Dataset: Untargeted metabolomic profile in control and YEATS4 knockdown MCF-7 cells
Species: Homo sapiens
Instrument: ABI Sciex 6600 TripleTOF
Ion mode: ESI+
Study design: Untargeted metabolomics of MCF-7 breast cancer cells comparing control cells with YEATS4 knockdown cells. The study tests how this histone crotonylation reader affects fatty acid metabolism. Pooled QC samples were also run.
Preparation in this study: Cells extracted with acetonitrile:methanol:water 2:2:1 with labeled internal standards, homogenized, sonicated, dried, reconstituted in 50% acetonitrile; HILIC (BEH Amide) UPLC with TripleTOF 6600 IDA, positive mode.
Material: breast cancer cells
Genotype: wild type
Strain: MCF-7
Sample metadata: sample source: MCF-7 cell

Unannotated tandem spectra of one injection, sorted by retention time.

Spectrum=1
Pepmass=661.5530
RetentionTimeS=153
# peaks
184.079: 100.0
661.543: 27.7
104.114: 6.9
157.964: 6.9
225.277: 6.9
227.101: 6.9
235.058: 6.9
287.699: 6.9
333.394: 6.9
339.071: 6.9
355.305: 6.9
492.835: 6.9
497.498: 6.9
506.348: 6.9
530.101: 6.9
538.821: 6.9
568.333: 6.9
577.821: 6.9
585.141: 6.9
595.850: 6.9
611.655: 6.9
647.489: 6.9

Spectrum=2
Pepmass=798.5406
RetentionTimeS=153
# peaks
136.067: 100.0
184.079: 30.3
59.050: 7.6
239.209: 7.6
239.724: 7.6
275.262: 7.6
279.781: 7.6
309.313: 7.6
397.331: 7.6
412.879: 7.6
441.451: 7.6
449.855: 7.6
500.939: 7.6
511.243: 7.6
562.579: 7.6
564.577: 7.6
580.384: 7.6
582.502: 7.6
661.514: 7.6
671.962: 7.6
682.513: 7.6
690.367: 7.6

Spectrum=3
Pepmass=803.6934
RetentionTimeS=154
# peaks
184.081: 100.0
803.703: 44.7
136.062: 21.5
323.838: 14.3
336.284: 14.3
601.672: 14.3
785.685: 14.3
798.564: 14.3
137.980: 7.2
174.075: 7.2
188.848: 7.2
192.939: 7.2
199.981: 7.2
248.067: 7.2
262.064: 7.2
266.031: 7.2
274.917: 7.2
277.892: 7.2
321.105: 7.2
323.100: 7.2
339.350: 7.2
355.268: 7.2

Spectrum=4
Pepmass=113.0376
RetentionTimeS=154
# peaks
96.011: 100.0
70.033: 76.3
43.029: 32.1
40.021: 30.8
68.015: 27.2
42.036: 20.6
69.011: 12.4
80.056: 12.4
95.026: 8.2
44.016: 4.1
53.007: 4.1
41.038: 3.5
45.037: 3.5
48.071: 3.5
52.070: 3.5
56.008: 3.5
63.057: 3.5
67.035: 3.5
78.073: 3.5
79.062: 3.5
83.048: 3.5
85.047: 3.5

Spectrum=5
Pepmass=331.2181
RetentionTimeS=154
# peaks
210.192: 100.0
268.185: 66.3
97.013: 25.6
286.195: 23.8
251.155: 18.1
314.187: 15.0
137.044: 11.6
127.061: 8.6
109.104: 7.3
225.142: 6.8
107.090: 6.7
95.086: 6.5
331.221: 5.9
132.017: 5.1
191.147: 4.7
285.214: 4.6
173.134: 4.6
240.184: 4.0
223.155: 3.9
76.025: 3.5
81.072: 3.5
87.031: 3.5

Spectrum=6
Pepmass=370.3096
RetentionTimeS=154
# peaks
85.030: 100.0
370.314: 23.2
60.082: 11.4
268.181: 9.9
210.194: 6.4
311.234: 5.4
109.102: 4.6
209.199: 3.5
69.071: 2.8
135.124: 2.3
191.186: 2.3
286.183: 2.3
44.050: 1.7
57.037: 1.7
97.012: 1.7
121.106: 1.7
139.115: 1.7
144.110: 1.7
251.151: 1.7
81.074: 1.1
83.092: 1.1
93.074: 1.1

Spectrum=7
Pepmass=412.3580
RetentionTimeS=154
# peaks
85.032: 100.0
412.362: 37.4
370.316: 7.8
60.083: 5.9
136.069: 5.9
353.292: 5.9
95.088: 3.9
121.103: 3.9
144.109: 3.9
269.183: 3.9
311.232: 3.9
361.146: 3.9
378.179: 3.9
81.074: 2.0
111.114: 2.0
123.115: 2.0
125.102: 2.0
135.123: 2.0
136.895: 2.0
137.097: 2.0
149.105: 2.0
157.057: 2.0

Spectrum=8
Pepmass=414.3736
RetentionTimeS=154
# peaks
85.029: 100.0
414.374: 59.9
355.303: 15.1
412.368: 15.1
60.081: 12.0
136.064: 12.0
279.100: 12.0
144.109: 9.0
371.245: 9.0
44.050: 6.0
97.105: 6.0
123.117: 6.0
366.120: 6.0
56.084: 3.0
71.088: 3.0
83.087: 3.0
95.095: 3.0
112.895: 3.0
120.970: 3.0
129.063: 3.0
163.102: 3.0
173.064: 3.0

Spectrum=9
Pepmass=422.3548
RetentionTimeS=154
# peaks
422.353: 100.0
125.003: 47.1
86.098: 26.4
184.077: 18.1
60.082: 8.1
85.032: 8.1
80.946: 4.0
81.074: 4.0
135.084: 4.0
179.118: 4.0
223.143: 4.0
414.382: 4.0
51.987: 2.0
67.059: 2.0
71.055: 2.0
95.096: 2.0
99.081: 2.0
104.109: 2.0
112.903: 2.0
118.986: 2.0
127.113: 2.0
133.090: 2.0

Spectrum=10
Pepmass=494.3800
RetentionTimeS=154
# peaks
494.387: 100.0
422.353: 22.7
104.111: 15.8
322.355: 9.9
86.098: 5.9
181.030: 5.9
184.083: 5.9
44.052: 4.5
125.005: 4.5
240.103: 4.5
340.361: 4.5
476.370: 4.5
166.074: 3.0
398.951: 3.0
420.343: 3.0
423.839: 3.0
45.021: 1.5
60.085: 1.5
80.950: 1.5
85.095: 1.5
88.108: 1.5
90.894: 1.5

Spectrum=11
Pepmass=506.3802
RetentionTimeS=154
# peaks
506.380: 100.0
104.109: 27.3
494.377: 9.4
181.030: 7.0
86.101: 5.3
184.081: 5.3
240.108: 5.3
365.282: 3.2
125.008: 2.1
151.057: 2.1
339.066: 2.1
488.095: 2.1
504.834: 2.1
52.071: 1.1
60.085: 1.1
96.930: 1.1
98.986: 1.1
136.049: 1.1
152.048: 1.1
155.033: 1.1
158.036: 1.1
166.070: 1.1

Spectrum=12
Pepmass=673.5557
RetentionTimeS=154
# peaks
184.079: 100.0
508.393: 25.2
673.551: 11.4
655.546: 3.3
86.098: 2.5
104.106: 1.7
411.076: 1.7

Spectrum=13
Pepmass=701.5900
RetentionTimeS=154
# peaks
184.079: 100.0
701.586: 13.8
125.002: 1.5
86.099: 1.2
104.108: 1.2

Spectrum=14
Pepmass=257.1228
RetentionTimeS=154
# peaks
125.074: 100.0
108.046: 66.5
240.095: 65.4
82.068: 23.5
149.031: 18.8
80.053: 9.4
80.952: 9.4
85.029: 9.4
87.047: 9.4
97.028: 9.4
41.035: 4.7
56.050: 4.7
60.082: 4.7
69.040: 4.7
73.029: 4.7
77.875: 4.7
96.055: 4.7
98.062: 4.7
109.065: 4.7
115.048: 4.7
126.088: 4.7
135.046: 4.7

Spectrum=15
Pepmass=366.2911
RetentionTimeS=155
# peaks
44.051: 100.0
113.037: 14.7
240.095: 14.7
110.076: 11.1
156.083: 11.1
82.066: 7.4
108.046: 7.4
125.069: 7.4
142.031: 7.4
180.067: 7.4
70.029: 3.7
81.065: 3.7
85.032: 3.7
91.033: 3.7
95.058: 3.7
98.989: 3.7
101.068: 3.7
126.082: 3.7
136.060: 3.7
163.155: 3.7
166.206: 3.7
173.064: 3.7

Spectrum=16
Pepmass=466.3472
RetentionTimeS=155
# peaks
466.350: 100.0
104.112: 24.6
240.112: 13.0
181.032: 7.2
184.081: 7.2
86.100: 5.8
125.008: 2.9
166.072: 2.9
283.271: 2.9
294.335: 2.9
312.346: 2.9
44.053: 1.4
60.078: 1.4
71.076: 1.4
97.103: 1.4
101.010: 1.4
133.090: 1.4
156.072: 1.4
160.044: 1.4
183.974: 1.4
185.047: 1.4
223.139: 1.4

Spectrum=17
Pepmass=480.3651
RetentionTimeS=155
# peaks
480.366: 100.0
104.109: 18.4
240.110: 6.8
308.303: 5.6
86.100: 5.3
181.035: 4.5
184.083: 4.0
125.006: 3.1
466.338: 2.2
60.083: 1.2
166.070: 1.2
339.270: 0.9
71.074: 0.8

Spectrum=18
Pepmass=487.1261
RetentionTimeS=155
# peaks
480.366: 100.0
151.053: 23.3
155.033: 13.4
339.079: 9.8
384.094: 8.3
185.043: 7.1
183.026: 5.6
213.022: 5.6
240.110: 5.6
258.059: 5.6
308.308: 5.6
86.098: 4.2
104.106: 4.2
184.091: 4.2
189.022: 4.2
228.059: 4.2
311.086: 4.2
412.097: 4.2
76.043: 2.8
99.064: 2.8
123.059: 2.8
125.000: 2.8

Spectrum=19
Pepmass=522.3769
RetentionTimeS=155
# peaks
184.081: 100.0
522.377: 3.1
86.096: 1.9
504.370: 1.6
339.304: 1.1

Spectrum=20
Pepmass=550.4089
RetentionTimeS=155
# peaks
184.076: 100.0
550.415: 10.2
522.380: 5.3
104.106: 2.7
295.110: 2.7
504.358: 2.7
532.404: 2.7
86.098: 1.3
115.151: 1.3
125.003: 1.3
170.121: 1.3
175.080: 1.3
256.167: 1.3
258.118: 1.3
338.024: 1.3
344.154: 1.3
346.094: 1.3
369.127: 1.3
465.489: 1.3
334.737: 1.1
336.050: 1.1
376.975: 1.1

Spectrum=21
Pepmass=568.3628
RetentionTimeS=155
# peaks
184.079: 100.0
568.370: 6.7
550.352: 2.7
550.652: 1.8

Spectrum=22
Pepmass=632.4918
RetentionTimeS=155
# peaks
632.493: 100.0
184.079: 54.5
104.108: 25.1
86.101: 5.4
568.363: 5.4
614.470: 5.4
92.059: 2.7
113.033: 2.7
224.227: 2.7
301.132: 2.7
308.720: 2.7
396.398: 2.7
402.209: 2.7
425.957: 2.7
449.826: 2.7
472.318: 2.7
492.358: 2.7
570.067: 2.7
612.827: 2.7
405.841: 2.3
405.972: 2.3
428.673: 2.3

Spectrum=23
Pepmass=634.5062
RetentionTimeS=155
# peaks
634.509: 100.0
184.079: 50.7
104.109: 49.7
632.482: 22.5
616.485: 12.9
614.491: 5.1
86.108: 2.6
212.173: 2.6
258.116: 2.6
272.817: 2.6
284.294: 2.6
297.059: 2.6
338.802: 2.6
342.108: 2.6
342.727: 2.6
451.416: 2.6
474.256: 2.6
493.340: 2.6
500.681: 2.6
535.964: 2.6
564.684: 2.6
617.393: 2.6

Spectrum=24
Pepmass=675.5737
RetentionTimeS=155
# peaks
184.079: 100.0
675.577: 9.3
86.099: 1.1

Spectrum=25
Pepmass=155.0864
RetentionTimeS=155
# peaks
72.044: 100.0
110.066: 100.0
142.173: 100.0
45.016: 85.7
48.044: 85.7
50.995: 85.7
53.038: 85.7
55.051: 85.7
55.921: 85.7
56.052: 85.7
64.083: 85.7
65.043: 85.7
66.050: 85.7
70.998: 85.7
72.923: 85.7
73.043: 85.7
73.982: 85.7
77.066: 85.7
80.051: 85.7
80.950: 85.7
81.074: 85.7
83.953: 85.7

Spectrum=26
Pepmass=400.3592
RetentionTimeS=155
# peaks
85.030: 100.0
400.359: 42.6
60.082: 10.5
341.284: 8.4
239.244: 3.7
144.105: 3.6
81.072: 1.0

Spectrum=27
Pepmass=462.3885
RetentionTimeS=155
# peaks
462.389: 100.0
400.353: 79.8
85.030: 38.3
184.076: 33.0
341.282: 20.4
86.098: 20.3
125.005: 17.8
341.027: 13.8
60.085: 8.3
144.107: 8.3
112.898: 5.5
239.253: 5.5
286.897: 5.5
43.057: 2.8
73.049: 2.8
105.908: 2.8
112.131: 2.8
127.856: 2.8
136.077: 2.8
147.080: 2.8
148.995: 2.8
163.047: 2.8

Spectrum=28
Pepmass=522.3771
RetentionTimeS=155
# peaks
184.079: 100.0
522.373: 3.9
504.358: 1.1
86.098: 1.1

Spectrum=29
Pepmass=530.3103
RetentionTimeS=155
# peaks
184.081: 100.0
504.367: 13.0
522.393: 10.8
149.026: 8.7
86.096: 4.3
104.109: 4.3
111.119: 4.3
400.159: 4.3
471.295: 4.3
60.081: 2.2
71.077: 2.2
98.994: 2.2
113.139: 2.2
115.962: 2.2
209.094: 2.2
253.190: 2.2
268.720: 2.2
297.115: 2.2
369.822: 2.2
370.657: 2.2
419.833: 2.2
421.141: 2.2

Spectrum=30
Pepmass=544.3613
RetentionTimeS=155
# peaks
184.077: 100.0
544.362: 10.2
485.283: 4.5
86.098: 3.4
123.885: 2.3
295.233: 2.3
361.280: 2.3
526.354: 2.3
60.081: 1.1
99.050: 1.1
125.005: 1.1
184.801: 1.1
217.067: 1.1
245.037: 1.1
258.111: 1.1
320.033: 1.1
356.212: 1.1
409.917: 1.1
428.851: 1.1
457.164: 1.1
471.304: 1.1
527.083: 1.1

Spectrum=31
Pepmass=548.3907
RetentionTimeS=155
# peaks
184.076: 100.0
544.365: 14.2
59.940: 7.1
86.092: 7.1
100.030: 7.1
166.864: 7.1
185.072: 7.1
213.194: 7.1
270.790: 7.1
288.334: 7.1
343.029: 7.1
355.030: 7.1
364.214: 7.1
382.672: 7.1
387.747: 7.1
395.322: 7.1
419.108: 7.1
485.270: 7.1
502.384: 7.1
390.167: 6.1
391.942: 6.1
393.293: 6.1

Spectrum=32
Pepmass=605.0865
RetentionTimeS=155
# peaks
184.079: 100.0
73.886: 33.3
85.013: 33.3
90.043: 33.3
104.111: 33.3
108.105: 33.3
154.090: 33.3
168.172: 33.3
221.929: 33.3
238.933: 33.3
255.153: 33.3
269.706: 33.3
300.265: 33.3
348.084: 33.3
395.316: 33.3
451.326: 33.3
484.472: 33.3
489.263: 33.3
523.829: 33.3
542.661: 33.3
548.386: 33.3
587.387: 33.3

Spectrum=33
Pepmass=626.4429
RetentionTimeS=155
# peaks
626.449: 100.0
184.081: 38.5
104.109: 30.8
608.451: 8.4
86.101: 4.2
362.100: 4.2
605.467: 4.2
68.986: 2.1
166.984: 2.1
190.953: 2.1
238.770: 2.1
258.118: 2.1
295.117: 2.1
297.107: 2.1
316.060: 2.1
325.742: 2.1
342.287: 2.1
343.086: 2.1
344.081: 2.1
344.412: 2.1
346.983: 2.1
362.713: 2.1

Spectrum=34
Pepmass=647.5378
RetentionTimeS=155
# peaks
184.076: 100.0
626.446: 18.5
647.535: 12.0
585.032: 6.0
104.108: 3.0
145.004: 3.0
156.827: 3.0
173.223: 3.0
182.217: 3.0
253.090: 3.0
291.917: 3.0
303.065: 3.0
333.794: 3.0
335.301: 3.0
339.317: 3.0
438.073: 3.0
453.437: 3.0
466.372: 3.0
477.346: 3.0
516.205: 3.0
516.384: 3.0
521.969: 3.0

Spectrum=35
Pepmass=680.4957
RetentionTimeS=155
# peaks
680.488: 100.0
184.083: 63.2
663.490: 51.7
104.111: 21.1
607.412: 14.1
647.539: 14.1
71.946: 7.0
82.060: 7.0
97.858: 7.0
113.090: 7.0
120.945: 7.0
138.154: 7.0
170.113: 7.0
177.068: 7.0
185.082: 7.0
186.081: 7.0
197.248: 7.0
205.814: 7.0
227.270: 7.0
246.727: 7.0
263.103: 7.0
295.093: 7.0

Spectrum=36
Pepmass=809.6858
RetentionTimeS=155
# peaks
184.074: 100.0
680.488: 57.9
663.486: 29.0
677.423: 29.0
49.045: 14.5
69.018: 14.5
76.051: 14.5
135.965: 14.5
144.852: 14.5
153.933: 14.5
161.897: 14.5
179.035: 14.5
185.086: 14.5
187.074: 14.5
214.967: 14.5
246.193: 14.5
248.718: 14.5
253.110: 14.5
274.091: 14.5
361.288: 14.5
390.053: 14.5
409.451: 14.5

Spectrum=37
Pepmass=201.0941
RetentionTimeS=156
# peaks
86.069: 100.0
60.051: 50.0
76.925: 50.0
82.949: 50.0
114.048: 50.0
155.087: 50.0
55.969: 42.8
57.031: 42.8
58.954: 42.8
63.044: 42.8
63.981: 42.8
65.924: 42.8
68.053: 42.8
99.098: 42.8
116.080: 42.8
118.069: 42.8
119.006: 42.8
122.078: 42.8
123.045: 42.8
128.930: 42.8
129.047: 42.8
129.902: 42.8

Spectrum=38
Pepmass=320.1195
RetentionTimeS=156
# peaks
174.040: 100.0
189.037: 100.0
158.087: 75.0
86.008: 50.0
100.023: 50.0
123.119: 50.0
132.082: 50.0
143.031: 50.0
60.046: 25.0
88.008: 25.0
102.097: 25.0
151.946: 25.0
159.091: 25.0
188.076: 25.0
217.082: 25.0
220.280: 25.0
228.191: 25.0
244.980: 25.0
257.103: 25.0
258.071: 25.0
217.274: 21.4
217.803: 21.4

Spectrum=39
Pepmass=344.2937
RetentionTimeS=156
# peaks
85.029: 100.0
344.295: 8.7
98.987: 8.1
60.083: 6.0
285.216: 6.0
327.086: 6.0
183.177: 4.5
57.070: 3.0
71.091: 3.0
97.102: 3.0
144.112: 3.0
58.068: 1.5
61.058: 1.5
69.055: 1.5
80.952: 1.5
86.071: 1.5
89.067: 1.5
93.070: 1.5
95.089: 1.5
109.108: 1.5
120.084: 1.5
131.028: 1.5

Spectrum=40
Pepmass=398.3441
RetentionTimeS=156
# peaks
85.032: 100.0
398.340: 42.3
60.082: 10.1
339.270: 4.4
237.227: 2.8
144.110: 2.7
95.089: 2.1
219.220: 1.9
121.104: 1.9
157.052: 1.8
81.070: 1.7
135.120: 1.3
97.100: 1.2
149.137: 1.1
83.086: 1.0

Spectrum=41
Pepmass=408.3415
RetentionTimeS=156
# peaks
408.342: 100.0
125.002: 39.2
184.077: 32.9
86.098: 25.5
398.340: 10.3
60.084: 7.7
85.032: 6.5
166.070: 2.0
339.275: 1.6
71.074: 1.2
57.073: 0.8
81.073: 0.8
83.086: 0.8
95.089: 0.8
98.990: 0.8
104.111: 0.8
144.104: 0.8
158.068: 0.8
163.156: 0.8
208.103: 0.8
219.213: 0.8
237.237: 0.8

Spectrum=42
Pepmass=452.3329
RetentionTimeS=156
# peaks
408.340: 100.0
452.339: 32.2
184.077: 19.2
104.109: 12.5
125.005: 12.5
86.101: 9.4
136.065: 6.3
166.068: 6.3
181.032: 6.3
60.084: 3.1
71.077: 3.1
76.971: 3.1
123.119: 3.1
157.861: 3.1
224.088: 3.1
240.121: 3.1
280.232: 3.1
374.183: 3.1
423.822: 3.1
445.143: 3.1
445.832: 3.1
280.084: 2.7

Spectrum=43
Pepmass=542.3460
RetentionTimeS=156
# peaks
184.077: 100.0
452.330: 32.5
86.098: 21.7
95.880: 21.7
308.785: 21.7
117.836: 10.8
125.008: 10.8
136.061: 10.8
197.104: 10.8
262.724: 10.8
284.137: 10.8
306.780: 10.8
373.392: 10.8
417.096: 10.8
426.224: 10.8
434.442: 10.8
438.064: 10.8
440.076: 10.8
482.213: 10.8
487.089: 10.8
490.246: 10.8
524.335: 10.8

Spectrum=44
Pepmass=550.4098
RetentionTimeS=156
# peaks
184.077: 100.0
550.408: 16.5
86.098: 3.3
104.114: 3.3
532.411: 3.3
60.083: 1.6
85.102: 1.6
105.921: 1.6
125.006: 1.6
186.081: 1.6
221.080: 1.6
450.846: 1.6
490.137: 1.6
337.009: 1.4
339.208: 1.4
339.677: 1.4
343.279: 1.4
343.878: 1.4
345.749: 1.4
348.050: 1.4
348.417: 1.4
375.298: 1.4

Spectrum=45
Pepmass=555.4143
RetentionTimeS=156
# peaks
184.083: 100.0
550.405: 16.5
259.122: 11.0
277.131: 11.0
532.401: 11.0
120.077: 5.5
133.090: 5.5
185.174: 5.5
261.175: 5.5
306.716: 5.5
383.249: 5.5
430.363: 5.5
468.967: 5.5
473.901: 5.5
476.312: 5.5
504.014: 5.5
530.140: 5.5
537.279: 5.5
555.422: 5.5
345.010: 4.7
347.861: 4.7
348.842: 4.7

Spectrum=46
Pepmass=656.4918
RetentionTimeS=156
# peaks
104.108: 100.0
184.079: 100.0
263.214: 20.0
305.735: 20.0
330.337: 20.0
372.434: 20.0
385.230: 20.0
395.833: 20.0
420.870: 20.0
474.566: 20.0
480.662: 20.0
543.470: 20.0
638.480: 20.0
421.764: 17.1
422.039: 17.1
424.711: 17.1
430.794: 17.1
432.301: 17.1
433.005: 17.1
436.398: 17.1
478.723: 17.1
485.496: 17.1

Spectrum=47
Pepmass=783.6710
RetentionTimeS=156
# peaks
184.079: 100.0
656.510: 58.0
622.562: 23.2
137.942: 11.6
220.982: 11.6
235.248: 11.6
262.073: 11.6
361.291: 11.6
382.265: 11.6
413.736: 11.6
495.697: 11.6
624.572: 11.6
638.448: 11.6
642.542: 11.6
653.590: 11.6
656.366: 11.6
680.059: 11.6
725.578: 11.6
735.507: 11.6
474.210: 9.9
477.254: 9.9
483.770: 9.9

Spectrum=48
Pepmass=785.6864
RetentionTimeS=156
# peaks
184.079: 100.0
785.685: 43.1
783.646: 10.8
92.125: 5.4
128.942: 5.4
185.080: 5.4
246.985: 5.4
488.309: 5.4
512.820: 5.4
624.530: 5.4
626.558: 5.4
644.549: 5.4
663.269: 5.4
700.139: 5.4
713.792: 5.4
740.581: 5.4
750.412: 5.4
767.521: 5.4
456.999: 4.6
460.940: 4.6
462.259: 4.6
553.810: 4.6

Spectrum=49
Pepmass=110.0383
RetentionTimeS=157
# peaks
82.054: 100.0
83.065: 100.0
56.058: 50.0
66.019: 50.0
93.066: 50.0
41.948: 42.8
42.064: 42.8
48.920: 42.8
51.947: 42.8
54.079: 42.8
56.981: 42.8
58.081: 42.8
58.950: 42.8
60.975: 42.8
64.060: 42.8
67.039: 42.8
75.903: 42.8
77.083: 42.8
81.053: 42.8
87.121: 42.8
90.035: 42.8
91.062: 42.8

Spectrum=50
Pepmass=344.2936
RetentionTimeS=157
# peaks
85.031: 100.0
119.038: 79.6
110.038: 58.2
137.047: 54.1
344.289: 17.7
94.041: 17.6
82.043: 16.1
67.030: 12.8
60.082: 8.8
92.026: 8.4
55.029: 8.2
120.023: 8.2
65.014: 7.7
183.180: 5.8
98.983: 4.7
83.026: 3.5
109.100: 3.5
144.108: 3.5
174.998: 3.5
285.223: 3.5
93.015: 2.3
95.089: 2.3

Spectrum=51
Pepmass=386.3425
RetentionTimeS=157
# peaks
85.030: 100.0
386.342: 31.0
60.080: 12.6
327.258: 12.3
144.103: 4.8
136.064: 3.6
344.300: 3.6
97.107: 2.4
111.121: 2.4
151.152: 2.4
193.107: 2.4
243.240: 2.4
57.074: 1.2
69.066: 1.2
71.083: 1.2
81.069: 1.2
82.916: 1.2
95.088: 1.2
107.003: 1.2
107.988: 1.2
109.099: 1.2
114.069: 1.2

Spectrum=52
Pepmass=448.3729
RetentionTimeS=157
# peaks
448.378: 100.0
386.342: 15.0
86.099: 14.3
125.003: 14.3
60.082: 11.4
184.075: 11.4
85.030: 8.6
71.089: 5.7
96.926: 5.7
98.920: 5.7
327.263: 5.7
65.967: 2.9
102.057: 2.9
104.102: 2.9
114.894: 2.9
136.065: 2.9
146.128: 2.9
149.032: 2.9
152.871: 2.9
225.228: 2.9
237.060: 2.9
242.785: 2.9

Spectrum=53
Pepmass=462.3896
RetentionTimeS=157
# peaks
184.079: 100.0
125.003: 56.2
341.037: 56.2
86.101: 44.9
448.375: 44.9
73.047: 22.5
112.901: 22.5
114.894: 22.5
429.109: 22.5
60.078: 11.2
68.043: 11.2
114.072: 11.2
147.067: 11.2
149.031: 11.2
151.109: 11.2
151.993: 11.2
166.065: 11.2
185.043: 11.2
207.036: 11.2
231.183: 11.2
312.231: 11.2
394.098: 11.2

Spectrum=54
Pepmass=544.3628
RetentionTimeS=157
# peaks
184.079: 100.0
544.371: 3.5
485.285: 2.9
86.101: 1.8
146.987: 1.3
510.403: 1.3
526.344: 1.3

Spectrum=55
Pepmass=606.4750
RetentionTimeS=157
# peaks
606.469: 100.0
184.079: 73.9
104.109: 58.6
588.463: 12.5
544.364: 5.4
86.099: 3.6
168.143: 3.6
258.127: 3.6
450.296: 3.6
60.082: 1.8
76.961: 1.8
166.065: 1.8
200.850: 1.8
277.861: 1.8
357.324: 1.8
406.161: 1.8
422.084: 1.8
423.414: 1.8
457.187: 1.8
465.388: 1.8
485.294: 1.8
488.336: 1.8

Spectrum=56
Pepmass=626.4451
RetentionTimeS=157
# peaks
626.445: 100.0
184.081: 49.9
104.111: 35.2
606.480: 20.8
608.440: 8.8
362.105: 3.7
258.118: 2.5
443.360: 2.5
588.466: 2.5
624.508: 2.5
41.916: 1.2
64.928: 1.2
71.071: 1.2
75.974: 1.2
86.099: 1.2
124.126: 1.2
156.958: 1.2
183.121: 1.2
241.029: 1.2
274.121: 1.2
274.808: 1.2
284.251: 1.2

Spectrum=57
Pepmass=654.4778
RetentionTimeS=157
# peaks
654.480: 100.0
184.075: 51.1
104.108: 35.4
626.445: 30.2
636.457: 13.7
49.997: 2.7
121.100: 2.7
122.933: 2.7
184.871: 2.7
283.233: 2.7
433.411: 2.7
434.313: 2.7
594.221: 2.7
608.454: 2.7
464.982: 2.3
467.841: 2.3
468.723: 2.3
470.291: 2.3
470.453: 2.3
474.853: 2.3
476.870: 2.3
478.344: 2.3

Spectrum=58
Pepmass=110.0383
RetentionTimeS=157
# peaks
66.041: 100.0
56.050: 50.0
66.960: 50.0
83.065: 50.0
41.022: 42.8
41.978: 42.8
46.048: 42.8
53.003: 42.8
54.926: 42.8
55.034: 42.8
57.011: 42.8
60.955: 42.8
62.980: 42.8
69.043: 42.8
70.008: 42.8
72.933: 42.8
74.109: 42.8
75.970: 42.8
78.035: 42.8
88.901: 42.8
93.055: 42.8
98.111: 42.8

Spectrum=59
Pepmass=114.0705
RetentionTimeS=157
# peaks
44.051: 100.0
43.030: 9.4
42.035: 1.5
114.070: 1.4

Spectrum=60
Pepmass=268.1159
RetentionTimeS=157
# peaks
136.067: 100.0
119.039: 1.5

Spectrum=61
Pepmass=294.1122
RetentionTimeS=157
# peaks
136.067: 100.0
119.036: 1.4

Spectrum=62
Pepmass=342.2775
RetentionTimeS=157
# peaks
85.029: 100.0
60.082: 19.2
44.049: 12.8
121.104: 12.8
136.065: 12.8
163.153: 12.8
112.891: 6.4
120.843: 6.4
130.059: 6.4
133.082: 6.4
151.096: 6.4
164.114: 6.4
171.993: 6.4
181.160: 6.4
183.837: 6.4
185.070: 6.4
205.911: 6.4
278.759: 6.4
280.952: 6.4
283.202: 6.4
287.747: 6.4
304.779: 6.4

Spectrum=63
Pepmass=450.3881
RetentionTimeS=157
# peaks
450.383: 100.0
136.067: 42.0
85.037: 16.8
125.003: 16.8
184.079: 16.8
288.302: 16.8
60.077: 8.4
62.997: 8.4
82.945: 8.4
86.100: 8.4
97.110: 8.4
107.960: 8.4
114.067: 8.4
141.133: 8.4
142.838: 8.4
147.178: 8.4
166.063: 8.4
180.816: 8.4
182.958: 8.4
197.975: 8.4
205.907: 8.4
210.031: 8.4
